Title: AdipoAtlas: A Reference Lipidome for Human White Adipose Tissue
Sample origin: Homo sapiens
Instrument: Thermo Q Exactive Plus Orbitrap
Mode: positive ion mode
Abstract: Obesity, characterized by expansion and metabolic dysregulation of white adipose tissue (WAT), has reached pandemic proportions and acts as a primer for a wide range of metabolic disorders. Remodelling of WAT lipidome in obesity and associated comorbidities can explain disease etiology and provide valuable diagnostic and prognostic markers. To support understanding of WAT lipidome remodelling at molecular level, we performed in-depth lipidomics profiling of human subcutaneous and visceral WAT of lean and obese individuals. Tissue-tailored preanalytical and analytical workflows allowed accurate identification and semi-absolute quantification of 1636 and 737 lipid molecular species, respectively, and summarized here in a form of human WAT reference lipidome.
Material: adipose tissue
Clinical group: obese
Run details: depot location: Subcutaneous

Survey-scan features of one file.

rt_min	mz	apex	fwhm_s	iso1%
4.40	199.006	2.8e5	19	-
4.40	313.322	2.6e5	5	-
4.40	386.239	2.4e5	23	-
4.40	151.098	5.2e5	7	-
4.40	398.363	4.2e5	5	26
4.40	403.198	2.2e5	11	-
4.41	218.034	2.0e5	109	-
4.42	202.994	2.2e6	134	-
4.42	203.996	1.1e6	129	9
4.42	676.443	5.8e5	40	-
4.42	201.002	3.3e5	47	-
4.42	424.239	2.0e5	13	-
4.43	157.170	2.5e5	5	-
4.43	214.096	2.0e5	3	-
4.44	204.994	5.1e5	131	-
4.44	312.326	3.1e5	16	-
4.44	238.217	2.7e5	5	-
4.44	413.248	2.0e5	16	-
4.45	193.986	1.1e6	84	-
4.45	545.330	2.7e5	7	-
4.46	540.375	1.4e6	7	33
4.47	372.348	2.5e6	5	24
4.47	201.997	7.2e5	118	-
4.47	736.528	1.9e5	7	-
4.48	325.322	3.3e5	6	-
4.48	240.066	2.6e5	84	-
4.48	198.997	2.5e5	3	-
4.48	304.981	1.9e5	36	-
4.49	204.196	1.1e6	6	14
4.49	352.285	2.0e5	6	-
4.50	377.233	6.7e5	11	41
4.50	703.508	2.7e5	8	-
4.50	725.986	2.4e5	34	56
4.51	322.957	4.7e5	89	-
4.51	200.237	2.1e5	5	-
4.53	711.971	5.4e5	43	-
4.53	367.275	3.6e5	4	19
4.53	202.180	2.1e6	6	13
4.55	704.009	2.0e5	8	-
4.56	711.469	7.7e5	42	-
4.56	184.062	5.6e5	116	-
4.56	428.374	3.8e5	6	-
4.56	316.962	3.3e5	88	-
4.56	206.992	2.2e5	67	-
4.57	698.958	2.4e5	27	-
4.58	207.186	5.9e5	6	-
4.58	202.073	3.7e5	106	-
4.59	697.453	1.8e6	49	-
4.59	161.968	1.1e6	114	-
4.59	386.399	4.5e5	5	28
4.59	408.252	4.5e5	54	-
4.59	416.374	2.3e5	6	-
4.59	175.001	2.3e5	72	-
4.59	285.290	8.5e5	6	18
4.59	214.095	4.1e5	19	-
4.59	184.065	2.8e5	97	-
4.59	199.006	2.7e5	13	-
4.59	299.941	2.0e5	90	-
4.60	177.981	2.3e6	70	-
4.60	162.969	1.3e6	52	-
4.60	217.012	2.4e5	34	-
4.61	179.978	3.9e5	116	-
4.62	176.983	1.2e6	131	-
4.62	214.084	4.2e5	20	-
4.62	399.739	1.9e5	26	-
4.63	162.969	1.2e6	3	-
4.64	205.994	5.3e5	107	-
4.65	235.013	5.7e5	120	-
4.65	201.002	2.5e5	2	-
4.65	408.754	2.0e5	36	-
4.66	214.084	4.6e5	8	-
4.66	203.070	4.0e5	108	-
4.68	697.955	1.4e6	45	-
4.68	358.368	6.7e5	5	22
4.68	300.024	4.8e5	105	-
4.68	297.942	4.6e5	103	-
4.68	162.005	4.2e5	36	-
4.68	326.181	2.2e5	9	-
4.69	320.958	1.2e6	97	-
4.69	394.270	2.4e5	11	-
4.70	200.005	2.6e6	115	-
4.70	184.003	4.8e5	86	-
4.70	198.997	2.8e5	7	-
4.71	160.974	4.1e5	168	-
4.72	165.966	2.7e5	77	-
4.72	199.144	2.7e5	7	-
4.72	151.098	4.8e5	4	-
4.72	282.191	2.3e5	5	-
4.72	374.327	2.2e5	5	-
4.74	153.114	6.2e5	4	-
4.74	164.967	6.1e5	71	-
4.74	160.987	2.9e5	47	-
4.75	158.978	9.7e5	76	-
4.75	160.971	3.9e5	111	-
4.76	316.002	4.0e5	105	-
4.76	612.432	2.7e5	7	37
4.78	163.969	3.3e5	104	-
4.78	161.968	1.2e6	75	-
4.78	158.997	2.3e5	100	-
4.79	201.072	2.4e6	49	-
4.79	218.010	5.3e5	123	-
4.79	214.085	4.4e5	11	-
4.80	784.490	3.1e5	11	45
4.80	403.740	3.0e5	10	-
4.80	393.250	2.0e5	8	-
4.81	402.265	4.4e5	10	-
4.83	153.114	4.9e5	5	-
4.83	151.098	4.7e5	4	-
4.83	392.749	3.6e5	11	-
4.83	165.114	3.1e5	7	-
4.83	192.124	2.1e5	5	-
4.84	455.260	6.3e5	10	25
4.84	256.965	6.0e5	106	-
4.84	515.293	3.1e5	10	-
4.85	444.276	6.4e5	10	-
4.85	445.751	3.7e5	9	-
4.85	537.275	2.8e5	10	-
4.85	434.759	2.8e5	9	-
4.86	159.016	7.5e5	113	-
4.86	317.960	3.2e5	94	-
4.87	178.109	2.2e5	4	-
4.87	868.512	2.0e5	12	-
4.89	185.022	3.4e5	64	-
4.89	174.995	2.3e5	69	-
4.89	356.991	2.0e5	35	-
4.90	162.969	1.3e6	12	-
4.90	193.986	1.1e6	36	-
4.90	297.991	1.1e6	102	-
4.90	302.196	9.8e5	13	19
4.90	733.482	7.4e5	39	32
4.90	185.059	6.9e5	109	-
4.90	166.054	4.4e5	57	20
4.90	359.229	3.4e5	12	25
4.90	585.404	3.2e5	7	-
4.90	222.055	3.0e5	17	-
4.90	489.692	2.8e5	5	57
4.90	720.971	2.2e5	7	-
4.91	699.931	2.0e5	13	-
4.91	446.252	2.0e5	12	-
4.91	274.975	5.0e5	102	-
4.92	584.401	1.1e6	6	-
4.92	155.154	8.9e5	5	13
4.92	698.457	5.8e5	45	-
4.93	719.466	1.7e6	45	-
4.93	214.085	4.1e5	6	-
4.93	222.185	2.0e5	6	-
4.94	315.964	7.9e5	100	13
4.94	170.190	5.7e5	2	-
4.94	183.077	3.3e5	33	-
4.94	274.937	1.9e5	77	-
4.94	783.021	1.9e5	9	-
4.95	202.014	4.0e5	87	-
4.95	174.957	3.2e5	93	-
4.97	329.291	2.9e5	6	-
4.97	747.498	2.7e5	42	77
4.97	399.247	7.9e5	10	40
4.97	201.002	3.0e5	14	-
4.97	199.006	2.9e5	22	-
4.97	292.948	1.9e5	87	-
4.98	223.097	4.6e5	62	-
4.98	162.006	3.8e5	73	-
4.98	279.932	3.1e5	88	-
4.98	163.967	2.3e5	119	-
4.98	258.998	2.0e5	54	-
4.99	721.944	2.5e5	18	-
4.99	198.997	2.1e5	5	-
5.01	198.997	2.3e5	6	-
5.02	333.214	2.5e6	12	-
5.02	719.968	1.2e6	41	-
5.04	217.050	2.3e6	114	-
5.04	176.983	1.1e6	63	-
5.04	214.095	3.5e5	22	-
5.04	163.098	2.3e5	7	-
5.05	334.217	4.2e5	13	-
5.05	201.976	3.3e5	91	-
5.05	198.997	2.4e5	12	-
5.06	160.046	1.9e5	105	-
5.07	339.018	2.9e5	37	-
5.10	162.969	1.2e6	12	-
5.10	170.081	6.8e5	9	-
5.10	720.470	5.6e5	44	-
5.11	214.084	4.6e5	27	-
5.11	193.005	2.5e5	76	-
5.12	214.095	3.5e5	11	-
5.13	155.118	2.0e5	105	-
5.14	282.014	5.3e5	104	-
5.15	430.265	6.5e5	52	-
5.15	353.084	2.5e5	111	-
5.16	164.967	5.7e5	58	-
5.16	421.752	2.5e5	30	-
5.16	259.148	2.0e5	11	-
5.17	769.511	2.5e5	26	79
5.17	430.767	2.7e5	53	-
5.19	755.997	4.1e5	42	-
5.19	218.975	3.0e5	94	-
5.19	323.040	2.9e5	57	-
5.19	199.006	2.5e5	10	-
5.19	198.997	2.5e5	19	-
5.20	733.984	4.9e5	47	18
5.20	201.002	2.6e5	47	-
